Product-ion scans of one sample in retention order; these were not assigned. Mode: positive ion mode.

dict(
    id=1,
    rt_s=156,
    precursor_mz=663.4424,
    peakList=[
    (653.5057,5),
    (608.2682,19),
    (607.3171,100),
    (603.8314,5),
    (553.2564,7),
    (552.2673,31),
    (551.2618,49),
    (496.2561,15),
    (495.1512,14),
    (334.0531,5)
]
)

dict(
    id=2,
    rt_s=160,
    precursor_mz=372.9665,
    peakList=[
    (355.1870,66),
    (354.0010,30),
    (345.1505,52),
    (327.2855,28),
    (313.0109,58),
    (310.1486,21),
    (269.0164,20),
    (253.0883,100),
    (225.1358,95),
    (147.0479,50)
]
)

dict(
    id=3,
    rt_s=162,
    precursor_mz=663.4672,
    peakList=[
    (608.2671,30),
    (607.3255,70),
    (563.1471,14),
    (553.2222,19),
    (552.2040,51),
    (551.2152,100),
    (528.2782,12),
    (496.1602,16),
    (495.2679,12),
    (334.0917,11)
]
)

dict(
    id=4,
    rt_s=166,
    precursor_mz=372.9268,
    peakList=[
    (357.1180,35),
    (356.0960,53),
    (355.0916,100),
    (354.1384,29),
    (345.1298,59),
    (327.1920,89),
    (313.1509,48),
    (265.0959,36),
    (253.0910,54),
    (129.0287,28)
]
)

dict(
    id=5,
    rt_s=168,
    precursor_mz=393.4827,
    peakList=[
    (383.8332,29),
    (377.1531,50),
    (376.3170,64),
    (334.8835,30),
    (309.2644,32),
    (280.0423,22),
    (269.1398,39),
    (268.0796,100),
    (267.1132,46),
    (251.1498,28)
]
)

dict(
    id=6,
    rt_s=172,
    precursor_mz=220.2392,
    peakList=[
    (203.0535,5),
    (202.0501,100),
    (201.0714,48),
    (178.1469,22),
    (176.8343,13),
    (172.9647,4),
    (161.1678,72),
    (157.0527,6),
    (121.0847,6),
    (109.1465,5)
]
)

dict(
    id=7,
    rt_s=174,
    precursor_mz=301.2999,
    peakList=[
    (285.0653,73),
    (284.1074,28),
    (283.0366,58),
    (282.0530,30),
    (281.1377,36),
    (273.2129,23),
    (240.0582,44),
    (225.1783,33),
    (214.9501,33),
    (168.9975,100)
]
)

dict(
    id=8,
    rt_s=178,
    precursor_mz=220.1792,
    peakList=[
    (202.9276,5),
    (202.1223,100),
    (201.2038,17),
    (200.9968,8),
    (199.8863,12),
    (178.1153,4),
    (163.1467,6),
    (162.1466,7),
    (161.0705,81),
    (159.1513,26)
]
)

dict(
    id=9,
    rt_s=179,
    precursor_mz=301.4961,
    peakList=[
    (284.0677,55),
    (283.0734,100),
    (268.9905,16),
    (265.0306,16),
    (264.1720,12),
    (241.2943,14),
    (234.0530,12),
    (225.0532,15),
    (169.0028,34),
    (153.1469,12)
]
)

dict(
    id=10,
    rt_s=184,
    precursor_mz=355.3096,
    peakList=[
    (339.0973,68),
    (338.3228,60),
    (338.1172,77),
    (337.0405,100),
    (336.0561,90),
    (335.8031,63),
    (286.8345,60),
    (266.0543,81),
    (263.0972,89),
    (216.0216,64)
]
)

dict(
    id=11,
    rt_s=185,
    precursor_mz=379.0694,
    peakList=[
    (363.3002,60),
    (362.2034,55),
    (361.2026,52),
    (334.1053,89),
    (295.2192,43),
    (293.1123,63),
    (253.1465,85),
    (252.2016,38),
    (185.0989,48),
    (159.0869,100)
]
)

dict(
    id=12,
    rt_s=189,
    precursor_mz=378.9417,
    peakList=[
    (360.9868,48),
    (359.1745,53),
    (334.1438,100),
    (332.0243,41),
    (309.2307,43),
    (253.1159,87),
    (252.1422,56),
    (203.1312,40),
    (159.0835,57),
    (157.1273,72)
]
)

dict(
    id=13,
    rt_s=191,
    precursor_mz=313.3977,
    peakList=[
    (305.2723,51),
    (296.1426,39),
    (294.0005,100),
    (270.8481,59),
    (258.1303,46),
    (257.2139,32),
    (231.0136,43),
    (227.0583,61),
    (210.2407,44),
    (137.0916,42)
]
)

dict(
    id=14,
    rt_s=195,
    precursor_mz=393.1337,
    peakList=[
    (375.1782,49),
    (374.0449,42),
    (335.1184,49),
    (333.9994,25),
    (278.9517,35),
    (269.1426,30),
    (268.1315,100),
    (267.1783,29),
    (251.1073,33),
    (148.9882,45)
]
)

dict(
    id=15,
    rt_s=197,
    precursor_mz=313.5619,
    peakList=[
    (297.1382,50),
    (296.1459,54),
    (295.0204,100),
    (290.3240,56),
    (270.1633,51),
    (265.8356,61),
    (255.9468,53),
    (246.7446,45),
    (210.9280,53),
    (125.0757,53)
]
)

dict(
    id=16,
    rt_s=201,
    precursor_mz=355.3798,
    peakList=[
    (337.1141,8),
    (336.1782,5),
    (328.1907,15),
    (327.1577,100),
    (296.1011,6),
    (295.1287,37),
    (281.0878,5),
    (267.1721,15),
    (265.0953,10),
    (210.0597,6)
]
)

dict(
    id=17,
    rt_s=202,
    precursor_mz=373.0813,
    peakList=[
    (357.1505,8),
    (356.1029,19),
    (355.1179,100),
    (354.0694,8),
    (353.1387,5),
    (345.1228,15),
    (336.0313,4),
    (333.1741,3),
    (327.1680,12),
    (209.9933,4)
]
)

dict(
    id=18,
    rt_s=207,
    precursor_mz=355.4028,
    peakList=[
    (338.4124,21),
    (338.1146,30),
    (337.0940,40),
    (336.1426,37),
    (328.2689,22),
    (327.1970,100),
    (313.9456,26),
    (295.1805,23),
    (265.0812,36),
    (255.1155,25)
]
)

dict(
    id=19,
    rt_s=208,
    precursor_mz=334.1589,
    peakList=[
    (316.9213,83),
    (316.0531,36),
    (315.1392,100),
    (314.9058,38),
    (314.0643,90),
    (313.1744,47),
    (296.3344,41),
    (287.9218,41),
    (283.1173,51),
    (260.0542,39)
]
)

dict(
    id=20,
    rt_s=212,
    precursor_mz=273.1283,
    peakList=[
    (256.0182,7),
    (255.0525,100),
    (253.9995,8),
    (242.9957,7),
    (239.8107,7),
    (237.0480,17),
    (227.0067,17),
    (211.0097,14),
    (189.0418,10),
    (144.0470,15)
]
)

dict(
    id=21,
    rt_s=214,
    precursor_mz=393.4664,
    peakList=[
    (375.0954,100),
    (374.0425,61),
    (361.0685,75),
    (348.1129,54),
    (300.1637,66),
    (269.1979,73),
    (268.0233,49),
    (267.1078,67),
    (265.9667,58),
    (216.0805,59)
]
)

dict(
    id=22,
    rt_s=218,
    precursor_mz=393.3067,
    peakList=[
    (376.0229,5),
    (375.0766,33),
    (362.0311,4),
    (361.0974,28),
    (343.1201,7),
    (333.0187,8),
    (301.0520,18),
    (300.0618,100),
    (217.0310,4),
    (216.0642,30)
]
)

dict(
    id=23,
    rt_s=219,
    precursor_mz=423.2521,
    peakList=[
    (407.3247,86),
    (406.0730,98),
    (405.0296,100),
    (402.2718,52),
    (397.3978,54),
    (386.2439,56),
    (383.0175,54),
    (304.9593,55),
    (278.0531,55),
    (258.1636,55)
]
)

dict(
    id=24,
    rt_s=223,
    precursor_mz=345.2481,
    peakList=[
    (328.0430,2),
    (327.0502,10),
    (326.0935,2),
    (314.0714,20),
    (313.0733,100),
    (170.0504,2),
    (169.0459,17)
]
)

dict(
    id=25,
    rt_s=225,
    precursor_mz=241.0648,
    peakList=[
    (223.0497,45),
    (222.0598,11),
    (221.0853,100),
    (211.0701,10),
    (197.0458,11),
    (195.1066,30),
    (182.0531,8),
    (180.9914,10),
    (155.0233,7),
    (113.1007,12)
]
)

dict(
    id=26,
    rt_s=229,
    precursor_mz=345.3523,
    peakList=[
    (329.9303,3),
    (328.0225,17),
    (327.0779,19),
    (326.0250,9),
    (314.1011,19),
    (313.0675,100),
    (302.6802,3),
    (297.9201,3),
    (286.0588,3),
    (218.1711,3)
]
)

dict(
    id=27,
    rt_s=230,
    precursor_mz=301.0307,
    peakList=[
    (284.0640,11),
    (283.0477,100),
    (282.0449,20),
    (281.0770,5),
    (253.0789,3),
    (249.0740,2)
]
)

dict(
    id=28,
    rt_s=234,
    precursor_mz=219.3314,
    peakList=[
    (201.1177,100),
    (177.1241,34),
    (175.1438,8),
    (173.1042,9),
    (161.1821,4),
    (159.1109,10),
    (145.0610,13),
    (133.0927,5),
    (131.0636,3),
    (121.1304,4)
]
)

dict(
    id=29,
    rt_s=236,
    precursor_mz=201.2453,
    peakList=[
    (183.1848,16),
    (182.8970,26),
    (182.2093,19),
    (181.0524,47),
    (174.0529,16),
    (173.1914,42),
    (159.0839,100),
    (145.0650,47),
    (144.8665,18),
    (119.0888,38)
]
)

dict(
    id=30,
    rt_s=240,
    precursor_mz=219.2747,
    peakList=[
    (201.1280,100),
    (199.1072,7),
    (191.0167,5),
    (177.0875,22),
    (173.1503,6),
    (161.0529,6),
    (159.0421,10),
    (145.0882,13),
    (133.1133,5),
    (131.0940,8)
]
)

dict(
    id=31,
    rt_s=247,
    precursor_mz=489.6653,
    peakList=[
    (473.1072,69),
    (472.1237,64),
    (471.0807,100),
    (445.1550,95),
    (401.1750,83),
    (339.1213,52),
    (239.1135,71),
    (221.0567,59),
    (189.0801,67),
    (177.0433,65)
]
)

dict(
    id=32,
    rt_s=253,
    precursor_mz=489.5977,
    peakList=[
    (473.1127,56),
    (472.2008,36),
    (471.0901,32),
    (470.0692,75),
    (445.1458,73),
    (443.0727,35),
    (249.0792,100),
    (239.0673,31),
    (215.0782,37),
    (177.0518,44)
]
)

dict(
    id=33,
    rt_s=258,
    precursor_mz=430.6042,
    peakList=[
    (413.2791,17),
    (412.2051,23),
    (399.2376,30),
    (398.2656,100),
    (267.0903,80),
    (234.0944,77),
    (219.0971,22),
    (207.0432,26),
    (193.0351,23),
    (169.1189,16)
]
)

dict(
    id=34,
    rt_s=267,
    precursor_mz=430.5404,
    peakList=[
    (413.2849,20),
    (413.0551,28),
    (412.1974,100),
    (411.1305,55),
    (408.1182,26),
    (398.1986,22),
    (385.1068,26),
    (310.0873,21),
    (267.0736,44),
    (234.0372,26)
]
)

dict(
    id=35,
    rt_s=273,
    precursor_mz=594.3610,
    peakList=[
    (578.2271,20),
    (577.2179,100),
    (576.1086,6),
    (546.9004,4),
    (523.0905,5),
    (338.9588,4),
    (311.1255,36),
    (309.0513,6),
    (308.0544,10),
    (307.0501,15)
]
)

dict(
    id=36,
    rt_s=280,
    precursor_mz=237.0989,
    peakList=[
    (219.0659,65),
    (217.0979,100),
    (205.0454,31),
    (191.0587,53),
    (189.1385,24),
    (177.1021,21),
    (175.0722,18),
    (161.0680,17),
    (141.1057,14),
    (133.1367,15)
]
)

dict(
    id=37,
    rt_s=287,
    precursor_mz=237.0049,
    peakList=[
    (219.0938,49),
    (217.1046,100),
    (205.0811,19),
    (193.0991,11),
    (191.1159,20),
    (189.1095,24),
    (177.1207,49),
    (175.1049,27),
    (161.0468,15),
    (133.1660,9)
]
)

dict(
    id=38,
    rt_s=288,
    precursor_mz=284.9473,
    peakList=[
    (267.0234,23),
    (266.0809,10),
    (265.0668,40),
    (237.0538,68),
    (223.0359,23),
    (221.0530,12),
    (197.0394,100),
    (195.0249,13),
    (183.0379,11),
    (139.0334,11)
]
)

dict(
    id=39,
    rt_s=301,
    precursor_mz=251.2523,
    peakList=[
    (233.1054,12),
    (219.0675,9),
    (209.0889,100),
    (208.0853,5),
    (207.0720,46),
    (191.0967,4),
    (175.0482,8),
    (163.0971,5),
    (141.0387,14),
    (139.0743,6)
]
)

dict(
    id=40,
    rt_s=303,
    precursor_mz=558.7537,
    peakList=[
    (541.1300,5),
    (540.1528,4),
    (295.1015,5),
    (294.1279,21),
    (293.1057,66),
    (292.0934,16),
    (291.0732,100),
    (289.0304,15),
    (288.0381,21),
    (287.0439,56)
]
)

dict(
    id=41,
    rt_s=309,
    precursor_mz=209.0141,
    peakList=[
    (189.0333,18),
    (179.1658,29),
    (177.2240,12),
    (175.0347,25),
    (167.0280,38),
    (165.0836,100),
    (152.9998,14),
    (139.0011,31),
    (135.1216,7),
    (123.0590,17)
]
)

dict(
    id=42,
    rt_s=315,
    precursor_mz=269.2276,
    peakList=[
    (251.0293,100),
    (233.1192,38),
    (225.0587,42),
    (219.0637,17),
    (209.1062,60),
    (207.0667,59),
    (179.1258,12),
    (175.0399,13),
    (165.0713,23),
    (141.0250,34)
]
)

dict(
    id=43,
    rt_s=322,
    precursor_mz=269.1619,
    peakList=[
    (251.0677,100),
    (249.0869,52),
    (233.0987,34),
    (225.0817,36),
    (223.0698,29),
    (209.0772,64),
    (207.0894,58),
    (205.0710,55),
    (141.0680,32),
    (139.0533,44)
]
)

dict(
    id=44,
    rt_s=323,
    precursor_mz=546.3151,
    peakList=[
    (529.1002,26),
    (528.0599,100),
    (527.0796,24),
    (502.9854,9),
    (502.0491,48),
    (501.1070,8),
    (500.0815,11),
    (323.0257,6),
    (322.0199,5),
    (321.0952,9)
]
)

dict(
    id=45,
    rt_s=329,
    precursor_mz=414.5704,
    peakList=[
    (396.2305,48),
    (383.3090,17),
    (382.2489,100),
    (251.1090,22),
    (211.1165,18),
    (209.1043,16),
    (169.1100,21),
    (157.0797,17),
    (143.0611,16),
    (126.1318,29)
]
)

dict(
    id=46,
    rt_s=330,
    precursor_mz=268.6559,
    peakList=[
    (251.0634,100),
    (237.0671,19),
    (233.0647,11),
    (225.0675,37),
    (218.9912,14),
    (209.0747,37),
    (207.0643,36),
    (205.0364,11),
    (141.0232,15),
    (139.0826,24)
]
)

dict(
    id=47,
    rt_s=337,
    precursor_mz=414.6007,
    peakList=[
    (398.2651,17),
    (397.1492,25),
    (396.2294,20),
    (395.1539,49),
    (382.2177,17),
    (269.0532,14),
    (252.0538,13),
    (251.0568,100),
    (243.0151,12),
    (157.0544,12)
]
)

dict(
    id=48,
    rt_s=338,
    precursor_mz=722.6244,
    peakList=[
    (720.4208,20),
    (704.3731,12),
    (578.3583,19),
    (577.3326,31),
    (576.3127,100),
    (415.2920,12),
    (414.3208,43),
    (399.3477,7),
    (398.3686,10),
    (396.2747,7)
]
)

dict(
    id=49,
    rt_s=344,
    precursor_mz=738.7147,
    peakList=[
    (721.4131,53),
    (720.3492,100),
    (719.4187,20),
    (718.3224,16),
    (703.2513,18),
    (592.3488,19),
    (414.3173,21),
    (397.3299,20),
    (396.3040,55),
    (382.2735,31)
]
)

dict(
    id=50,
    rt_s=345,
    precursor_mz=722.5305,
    peakList=[
    (720.3999,9),
    (705.4146,16),
    (704.3715,44),
    (703.1965,7),
    (578.2975,10),
    (577.3397,41),
    (576.3264,100),
    (574.2847,6),
    (415.2906,18),
    (414.3176,52)
]
)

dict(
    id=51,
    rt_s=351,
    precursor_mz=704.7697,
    peakList=[
    (560.3076,31),
    (559.4160,11),
    (558.3334,42),
    (398.3171,22),
    (396.3145,19),
    (380.2784,27),
    (379.2841,55),
    (378.2854,23),
    (365.2783,28),
    (364.2697,100)
]
)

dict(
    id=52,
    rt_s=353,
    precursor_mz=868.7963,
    peakList=[
    (724.4492,7),
    (723.3886,37),
    (722.4142,100),
    (708.3851,10),
    (707.3792,38),
    (706.3944,98),
    (560.4016,7),
    (399.3386,17),
    (398.3234,62),
    (380.2759,5)
]
)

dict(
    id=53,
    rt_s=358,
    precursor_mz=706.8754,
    peakList=[
    (562.4608,3),
    (562.2841,5),
    (561.3099,40),
    (560.3232,100),
    (399.3927,12),
    (398.3017,27),
    (380.3396,2),
    (366.2069,3)
]
)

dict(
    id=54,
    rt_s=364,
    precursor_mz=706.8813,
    peakList=[
    (704.3602,6),
    (562.3801,6),
    (561.3224,39),
    (560.3422,100),
    (399.2793,10),
    (398.3356,35),
    (380.3038,5)
]
)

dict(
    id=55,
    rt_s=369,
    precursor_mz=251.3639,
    peakList=[
    (234.0572,6),
    (233.0592,100),
    (205.0732,28),
    (191.0626,3),
    (189.0527,4),
    (177.0935,3),
    (173.0983,4),
    (145.0845,4),
    (139.9805,3),
    (139.0453,71)
]
)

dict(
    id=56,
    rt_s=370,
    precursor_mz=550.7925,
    peakList=[
    (534.1051,17),
    (533.2095,27),
    (532.9928,29),
    (531.0769,24),
    (422.0296,100),
    (361.9738,19),
    (318.9624,40),
    (301.0411,25),
    (287.0298,80),
    (251.1222,37)
]
)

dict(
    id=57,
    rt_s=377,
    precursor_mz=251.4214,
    peakList=[
    (235.0499,23),
    (233.0882,84),
    (209.0495,75),
    (205.0802,39),
    (193.0044,17),
    (173.0057,16),
    (168.0218,53),
    (166.9948,26),
    (139.0578,100),
    (111.1001,22)
]
)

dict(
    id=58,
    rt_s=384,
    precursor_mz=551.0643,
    peakList=[
    (534.2040,17),
    (533.1846,26),
    (531.1572,21),
    (462.0698,13),
    (423.0281,20),
    (422.0378,100),
    (361.9926,15),
    (300.0760,33),
    (299.0923,20),
    (287.0258,46)
]
)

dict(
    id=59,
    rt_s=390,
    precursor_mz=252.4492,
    peakList=[
    (235.0944,51),
    (233.0999,66),
    (210.0606,12),
    (209.1022,100),
    (207.1141,20),
    (205.0850,21),
    (193.0612,13),
    (159.0971,15),
    (141.0703,18),
    (139.0641,35)
]
)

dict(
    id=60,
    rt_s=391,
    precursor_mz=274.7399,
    peakList=[
    (272.9708,90),
    (271.2406,47),
    (264.9600,31),
    (255.0757,32),
    (252.0343,100),
    (245.0706,34),
    (231.1233,41),
    (223.9283,31),
    (217.0923,37),
    (188.9905,40)
]
)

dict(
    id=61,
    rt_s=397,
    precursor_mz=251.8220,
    peakList=[
    (233.0715,32),
    (219.0525,17),
    (210.0594,15),
    (209.0737,67),
    (207.0638,16),
    (206.0712,13),
    (205.0559,100),
    (181.0532,33),
    (141.0616,24),
    (139.0903,17)
]
)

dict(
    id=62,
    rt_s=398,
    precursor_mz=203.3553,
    peakList=[
    (161.1609,60),
    (147.1220,70),
    (146.8567,26),
    (133.1269,75),
    (123.0779,100),
    (121.0749,80),
    (119.0714,70),
    (109.1352,23),
    (109.0573,80),
    (107.1185,42)
]
)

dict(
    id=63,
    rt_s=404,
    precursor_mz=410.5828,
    peakList=[
    (289.0121,23),
    (288.0967,2),
    (285.1885,3),
    (284.1461,22),
    (283.1254,100),
    (191.0659,12),
    (190.0181,65),
    (163.1167,4),
    (162.0982,35),
    (134.1090,9)
]
)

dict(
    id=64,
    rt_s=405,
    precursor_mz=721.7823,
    peakList=[
    (704.3497,39),
    (703.3361,100),
    (575.2316,11),
    (413.2807,21),
    (396.3387,14),
    (395.3068,27),
    (380.3023,18),
    (377.2598,19),
    (315.1993,12),
    (213.1906,12)
]
)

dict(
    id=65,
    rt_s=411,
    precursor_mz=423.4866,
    peakList=[
    (407.2240,25),
    (406.2053,31),
    (405.1770,100),
    (404.2298,14),
    (389.1831,7),
    (335.1263,6),
    (283.1539,7),
    (263.0514,10),
    (261.1265,27),
    (203.0105,25)
]
)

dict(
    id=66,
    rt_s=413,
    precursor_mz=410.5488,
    peakList=[
    (393.2173,13),
    (392.2393,12),
    (391.1748,46),
    (289.0748,28),
    (284.1900,14),
    (283.1094,100),
    (267.1401,13),
    (190.0504,55),
    (162.0870,24),
    (134.0860,7)
]
)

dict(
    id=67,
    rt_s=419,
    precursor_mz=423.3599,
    peakList=[
    (406.2247,23),
    (405.2086,100),
    (404.2122,11),
    (403.2175,36),
    (387.2172,22),
    (337.1661,10),
    (311.1371,12),
    (283.1603,10),
    (263.1127,25),
    (203.0259,10)
]
)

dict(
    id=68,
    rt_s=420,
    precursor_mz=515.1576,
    peakList=[
    (498.1941,29),
    (497.1736,100),
    (496.1169,18),
    (495.2047,28),
    (471.2039,17),
    (469.1735,31),
    (317.0687,15),
    (251.1007,31),
    (245.0827,18),
    (181.0967,37)
]
)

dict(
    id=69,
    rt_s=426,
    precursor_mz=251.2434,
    peakList=[
    (219.0472,14),
    (191.0829,4),
    (189.1272,11),
    (177.0433,34),
    (175.1111,25),
    (157.0892,8),
    (147.1106,12),
    (141.0574,100),
    (133.1118,7),
    (111.0966,5)
]
)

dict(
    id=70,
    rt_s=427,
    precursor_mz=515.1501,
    peakList=[
    (499.1714,21),
    (498.1699,27),
    (497.1624,100),
    (496.0823,38),
    (495.1567,44),
    (471.2015,31),
    (453.1937,22),
    (291.0418,16),
    (251.1002,33),
    (181.1032,17)
]
)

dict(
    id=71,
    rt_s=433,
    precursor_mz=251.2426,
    peakList=[
    (219.0362,11),
    (189.0827,15),
    (177.0451,33),
    (175.0768,18),
    (157.0245,7),
    (147.1308,8),
    (142.0784,5),
    (141.0453,100),
    (133.1132,6),
    (111.0378,6)
]
)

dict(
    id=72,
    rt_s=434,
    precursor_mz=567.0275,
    peakList=[
    (549.1793,16),
    (547.1198,14),
    (301.0381,23),
    (285.1039,10),
    (267.0763,21),
    (239.0151,13),
    (224.1064,13),
    (223.0722,100),
    (196.9977,13),
    (181.0635,13)
]
)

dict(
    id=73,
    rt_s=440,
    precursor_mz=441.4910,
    peakList=[
    (424.2279,27),
    (423.2641,100),
    (405.2201,40),
    (347.2028,28),
    (285.1347,41),
    (267.1308,78),
    (245.1017,25),
    (244.1125,30),
    (229.1126,20),
    (209.1099,31)
]
)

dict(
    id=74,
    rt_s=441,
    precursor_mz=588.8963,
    peakList=[
    (570.1082,9),
    (569.1000,9),
    (307.0642,15),
    (289.0421,25),
    (288.0677,12),
    (262.0774,13),
    (261.0070,100),
    (246.0361,22),
    (245.0312,69),
    (205.0139,12)
]
)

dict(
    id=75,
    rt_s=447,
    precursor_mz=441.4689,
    peakList=[
    (425.2707,8),
    (424.2241,19),
    (423.2474,100),
    (405.2502,38),
    (285.1557,12),
    (283.0962,11),
    (267.1660,28),
    (245.1273,8),
    (243.0993,8),
    (229.1502,14)
]
)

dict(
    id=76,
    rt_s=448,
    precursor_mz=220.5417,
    peakList=[
    (203.9507,20),
    (201.0766,26),
    (191.0596,25),
    (173.0742,100),
    (163.0436,74),
    (149.1949,22),
    (146.0940,27),
    (145.0700,52),
    (134.9960,29),
    (125.0070,72)
]
)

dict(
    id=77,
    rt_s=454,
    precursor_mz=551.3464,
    peakList=[
    (535.0972,10),
    (534.1202,32),
    (533.1541,88),
    (287.0286,11),
    (285.1009,100),
    (267.1111,25),
    (251.0838,19),
    (224.0718,13),
    (223.0456,59),
    (181.0732,21)
]
)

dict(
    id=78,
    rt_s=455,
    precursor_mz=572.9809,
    peakList=[
    (529.1119,27),
    (527.1141,14),
    (307.0483,38),
    (291.0978,14),
    (290.0918,100),
    (289.0287,20),
    (273.0638,16),
    (261.0674,50),
    (245.0301,50),
    (219.0702,13)
]
)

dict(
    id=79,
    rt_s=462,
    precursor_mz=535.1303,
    peakList=[
    (517.1394,35),
    (516.7587,23),
    (269.0785,100),
    (267.0655,67),
    (251.0922,48),
    (233.1349,26),
    (225.1010,25),
    (224.0739,79),
    (223.1004,20),
    (207.0871,20)
]
)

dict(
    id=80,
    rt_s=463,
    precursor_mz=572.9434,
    peakList=[
    (553.1326,23),
    (530.1851,31),
    (529.1502,97),
    (307.0524,77),
    (304.9553,25),
    (291.1086,33),
    (290.1031,100),
    (261.0025,62),
    (244.9879,58),
    (219.0409,24)
]
)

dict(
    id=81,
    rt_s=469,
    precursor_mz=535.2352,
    peakList=[
    (517.1069,100),
    (516.6504,17),
    (269.0901,28),
    (268.0520,10),
    (267.0510,36),
    (251.0893,36),
    (233.1136,20),
    (224.0662,32),
    (223.0655,45),
    (181.0674,11)
]
)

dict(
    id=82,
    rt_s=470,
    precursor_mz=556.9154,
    peakList=[
    (539.0933,5),
    (538.1154,5),
    (513.1349,6),
    (512.0999,4),
    (291.0779,35),
    (290.1391,5),
    (289.0924,25),
    (247.0507,4),
    (246.0346,31),
    (245.0189,100)
]
)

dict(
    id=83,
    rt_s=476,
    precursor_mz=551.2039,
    peakList=[
    (286.0867,7),
    (285.0851,33),
    (267.0702,44),
    (251.1019,14),
    (250.0539,6),
    (224.0747,34),
    (223.0533,100),
    (207.0602,10),
    (197.0305,11),
    (181.0540,32)
]
)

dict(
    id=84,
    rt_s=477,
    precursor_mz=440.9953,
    peakList=[
    (424.2245,18),
    (423.2330,100),
    (422.2396,21),
    (421.2260,73),
    (405.2311,35),
    (403.2483,24),
    (365.1984,14),
    (283.1266,22),
    (265.1137,20),
    (225.0909,15)
]
)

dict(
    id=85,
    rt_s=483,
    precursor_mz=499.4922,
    peakList=[
    (482.1965,22),
    (481.1595,59),
    (455.2406,11),
    (454.1636,34),
    (453.1706,100),
    (409.2021,13),
    (247.0944,10),
    (236.1021,11),
    (235.1153,52),
    (203.0485,9)
]
)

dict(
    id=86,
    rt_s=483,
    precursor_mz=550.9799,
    peakList=[
    (285.0519,22),
    (267.0726,34),
    (266.0643,9),
    (251.0684,19),
    (224.0888,37),
    (223.0409,100),
    (222.0838,8),
    (207.0859,12),
    (194.1414,8),
    (181.0285,24)
]
)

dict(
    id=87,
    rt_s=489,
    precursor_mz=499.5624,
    peakList=[
    (483.1755,17),
    (482.1385,24),
    (481.1306,77),
    (456.1785,21),
    (455.1666,100),
    (454.2159,28),
    (453.1870,56),
    (265.0381,19),
    (235.1081,76),
    (203.0768,27)
]
)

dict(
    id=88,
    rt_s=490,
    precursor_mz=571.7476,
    peakList=[
    (289.0762,28),
    (288.0787,100),
    (270.0381,50),
    (260.9718,6),
    (259.0601,14),
    (246.0075,8),
    (245.0258,96),
    (242.0719,7),
    (229.0434,7),
    (227.0868,5)
]
)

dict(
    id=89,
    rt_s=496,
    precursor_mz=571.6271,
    peakList=[
    (553.1946,12),
    (305.0946,14),
    (289.0325,33),
    (288.0731,100),
    (270.0142,28),
    (259.0506,29),
    (245.0017,90),
    (229.0437,15),
    (218.0458,12),
    (201.0582,10)
]
)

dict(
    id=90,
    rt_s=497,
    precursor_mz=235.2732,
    peakList=[
    (207.0986,29),
    (203.0805,68),
    (191.1285,100),
    (189.1223,55),
    (185.0671,25),
    (176.0936,34),
    (175.0809,34),
    (159.0952,84),
    (157.0874,22),
    (147.1486,22)
]
)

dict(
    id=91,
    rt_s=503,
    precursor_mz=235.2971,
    peakList=[
    (217.1103,19),
    (207.0892,21),
    (203.0673,46),
    (191.1105,100),
    (189.0978,54),
    (185.0307,16),
    (176.1128,34),
    (175.1306,22),
    (159.1253,89),
    (147.1127,25)
]
)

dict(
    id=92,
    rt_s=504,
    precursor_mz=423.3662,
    peakList=[
    (406.2269,33),
    (405.2174,100),
    (393.2839,19),
    (387.2375,16),
    (353.1310,20),
    (325.1577,17),
    (307.1582,15),
    (283.1133,13),
    (281.0829,15),
    (243.1375,11)
]
)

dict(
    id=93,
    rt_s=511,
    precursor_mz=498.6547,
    peakList=[
    (482.1385,28),
    (481.1148,73),
    (454.1212,18),
    (453.2238,68),
    (381.1177,25),
    (380.0847,100),
    (291.9555,17),
    (250.0099,18),
    (235.0992,46),
    (175.0972,16)
]
)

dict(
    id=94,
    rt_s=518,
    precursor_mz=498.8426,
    peakList=[
    (482.1963,12),
    (481.1346,29),
    (454.1506,5),
    (453.1897,6),
    (265.0359,18),
    (236.1175,17),
    (235.0956,100),
    (207.0477,5),
    (204.0850,5),
    (203.0773,23)
]
)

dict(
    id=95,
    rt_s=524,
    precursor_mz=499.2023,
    peakList=[
    (482.1920,19),
    (481.2072,76),
    (480.2061,14),
    (479.2111,32),
    (463.1593,25),
    (453.2114,22),
    (265.0388,16),
    (236.1597,15),
    (235.1355,100),
    (203.0655,22)
]
)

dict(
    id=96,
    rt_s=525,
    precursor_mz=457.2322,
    peakList=[
    (440.2166,24),
    (439.2271,77),
    (438.2589,19),
    (437.2187,28),
    (422.2456,11),
    (421.2434,24),
    (419.2225,6),
    (236.1046,16),
    (235.1030,100),
    (217.1179,7)
]
)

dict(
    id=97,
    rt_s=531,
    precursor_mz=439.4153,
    peakList=[
    (423.2218,12),
    (422.2412,17),
    (421.2346,100),
    (403.2245,18),
    (393.2313,32),
    (311.1388,11),
    (295.1386,12),
    (285.1392,29),
    (284.1000,13),
    (283.1349,38)
]
)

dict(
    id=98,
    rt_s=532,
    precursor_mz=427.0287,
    peakList=[
    (410.2984,19),
    (409.2522,100),
    (408.2549,13),
    (407.2563,44),
    (391.2583,24),
    (389.1615,7),
    (379.2213,8),
    (269.1423,25),
    (267.1501,6),
    (215.1184,9)
]
)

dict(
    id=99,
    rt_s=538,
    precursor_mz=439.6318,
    peakList=[
    (423.1882,21),
    (422.1754,31),
    (421.2084,100),
    (403.2316,24),
    (393.2599,21),
    (381.2455,14),
    (285.1624,26),
    (283.1876,17),
    (281.1418,8),
    (267.1555,11)
]
)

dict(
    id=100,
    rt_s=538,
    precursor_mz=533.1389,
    peakList=[
    (285.0811,10),
    (232.0857,13),
    (223.0535,34),
    (219.0560,36),
    (217.0488,22),
    (206.1086,11),
    (205.0916,100),
    (203.1324,19),
    (181.0613,11),
    (175.0767,11)
]
)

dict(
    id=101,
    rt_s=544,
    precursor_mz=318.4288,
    peakList=[
    (301.2391,17),
    (300.2805,100),
    (299.1963,4),
    (283.2488,16),
    (282.2317,57),
    (270.2498,6),
    (266.1327,3),
    (265.1812,5),
    (264.2605,3),
    (252.2418,3)
]
)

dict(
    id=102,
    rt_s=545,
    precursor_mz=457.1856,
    peakList=[
    (440.2181,14),
    (439.2413,57),
    (438.2327,26),
    (437.2306,83),
    (421.2281,11),
    (419.1669,9),
    (236.0582,10),
    (235.1128,100),
    (223.0217,10),
    (207.1045,12)
]
)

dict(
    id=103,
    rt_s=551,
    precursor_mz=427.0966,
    peakList=[
    (410.2637,20),
    (409.2643,100),
    (408.2834,9),
    (407.2209,17),
    (392.2713,9),
    (391.2246,28),
    (337.1837,9),
    (269.1704,33),
    (245.0766,10),
    (211.1087,11)
]
)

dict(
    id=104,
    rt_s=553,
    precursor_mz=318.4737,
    peakList=[
    (301.1396,35),
    (300.2343,100),
    (299.1319,24),
    (282.2943,45),
    (263.0714,23),
    (227.1648,12),
    (205.1155,15),
    (203.1577,11),
    (177.1532,34),
    (135.0737,23)
]
)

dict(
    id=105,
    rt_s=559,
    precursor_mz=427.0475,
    peakList=[
    (410.2392,11),
    (409.2832,67),
    (408.2420,32),
    (407.2321,100),
    (389.2281,30),
    (283.1629,21),
    (270.1664,13),
    (269.1531,37),
    (229.1252,10),
    (211.1219,28)
]
)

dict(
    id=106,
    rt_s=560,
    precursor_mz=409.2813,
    peakList=[
    (391.2208,100),
    (390.1997,47),
    (389.2552,33),
    (349.2121,21),
    (339.1844,30),
    (337.2445,29),
    (319.1490,22),
    (267.1127,24),
    (265.1383,19),
    (215.1078,24)
]
)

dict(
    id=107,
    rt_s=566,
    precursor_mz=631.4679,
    peakList=[
    (349.1322,61),
    (348.1370,59),
    (347.1607,54),
    (345.1443,36),
    (319.1261,100),
    (289.1155,24),
    (263.1186,61),
    (251.0468,19),
    (245.0439,72),
    (221.0949,80)
]
)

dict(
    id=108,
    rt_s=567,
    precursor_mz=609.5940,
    peakList=[
    (591.1488,19),
    (301.0786,25),
    (291.1431,100),
    (285.1240,16),
    (273.1440,17),
    (251.0899,26),
    (224.0593,18),
    (223.0572,80),
    (222.0520,23),
    (181.1006,24)
]
)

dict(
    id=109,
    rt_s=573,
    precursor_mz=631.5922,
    peakList=[
    (615.3592,100),
    (613.2471,41),
    (349.1525,59),
    (348.1604,51),
    (347.1731,55),
    (345.1162,31),
    (319.0845,60),
    (251.0951,30),
    (245.0282,48),
    (221.0567,56)
]
)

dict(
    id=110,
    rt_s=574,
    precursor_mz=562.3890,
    peakList=[
    (545.1926,68),
    (544.2039,100),
    (543.2334,56),
    (527.2176,23),
    (526.2299,75),
    (525.2539,14),
    (510.2412,22),
    (509.1667,23),
    (508.2695,17),
    (446.1998,25)
]
)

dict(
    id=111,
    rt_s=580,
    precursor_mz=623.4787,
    peakList=[
    (570.1365,19),
    (569.1564,63),
    (552.1747,27),
    (551.1628,87),
    (495.1643,52),
    (477.2283,41),
    (441.1394,14),
    (424.2062,15),
    (423.1796,100),
    (369.0682,35)
]
)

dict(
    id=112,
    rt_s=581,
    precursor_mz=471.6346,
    peakList=[
    (454.3757,25),
    (453.4052,100),
    (436.4646,13),
    (435.4043,32),
    (300.2552,8),
    (216.1694,7),
    (215.1192,52),
    (198.1115,7),
    (197.1479,5),
    (173.1562,13)
]
)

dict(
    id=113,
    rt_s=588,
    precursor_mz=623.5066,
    peakList=[
    (606.2297,56),
    (605.1780,88),
    (604.2425,60),
    (570.2001,39),
    (569.1456,59),
    (551.1451,75),
    (477.0933,41),
    (441.2038,37),
    (423.1733,100),
    (369.0996,56)
]
)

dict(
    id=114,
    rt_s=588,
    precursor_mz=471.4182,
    peakList=[
    (455.2855,17),
    (454.3221,100),
    (453.3915,16),
    (452.2881,8),
    (435.3575,5),
    (237.0229,5),
    (236.1469,30),
    (235.0951,18),
    (216.1551,15),
    (215.1155,8)
]
)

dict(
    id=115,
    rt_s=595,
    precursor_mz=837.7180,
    peakList=[
    (820.3538,9),
    (819.2141,11),
    (571.0927,8),
    (290.0959,8),
    (289.0391,86),
    (288.0584,47),
    (274.0635,10),
    (273.0897,7),
    (270.0750,18),
    (245.0197,100)
]
)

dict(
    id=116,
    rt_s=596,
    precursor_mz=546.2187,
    peakList=[
    (529.1846,57),
    (528.2198,45),
    (527.2562,100),
    (526.6777,11),
    (526.2756,37),
    (514.2230,8),
    (508.2200,11),
    (422.2271,12),
    (251.1084,44),
    (233.0650,19)
]
)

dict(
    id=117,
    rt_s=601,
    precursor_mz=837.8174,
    peakList=[
    (818.2805,19),
    (817.0721,15),
    (290.0010,15),
    (289.0607,83),
    (288.0639,44),
    (274.0236,16),
    (273.0364,14),
    (270.0909,26),
    (246.0091,21),
    (245.0439,100)
]
)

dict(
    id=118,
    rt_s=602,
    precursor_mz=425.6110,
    peakList=[
    (409.2068,9),
    (408.2689,7),
    (407.2504,26),
    (390.2360,26),
    (389.2491,100),
    (319.1969,27),
    (301.1634,10),
    (267.1758,9),
    (225.1304,9),
    (211.1055,19)
]
)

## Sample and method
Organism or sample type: Fungi
Instrument: amaZon X
Preparation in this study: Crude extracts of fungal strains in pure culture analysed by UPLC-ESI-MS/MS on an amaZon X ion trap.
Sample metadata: method: UPLC-ESI-MS/MS, amaZon X; material: crude extract of pure fungal culture; setting: root endosphere isolate
Data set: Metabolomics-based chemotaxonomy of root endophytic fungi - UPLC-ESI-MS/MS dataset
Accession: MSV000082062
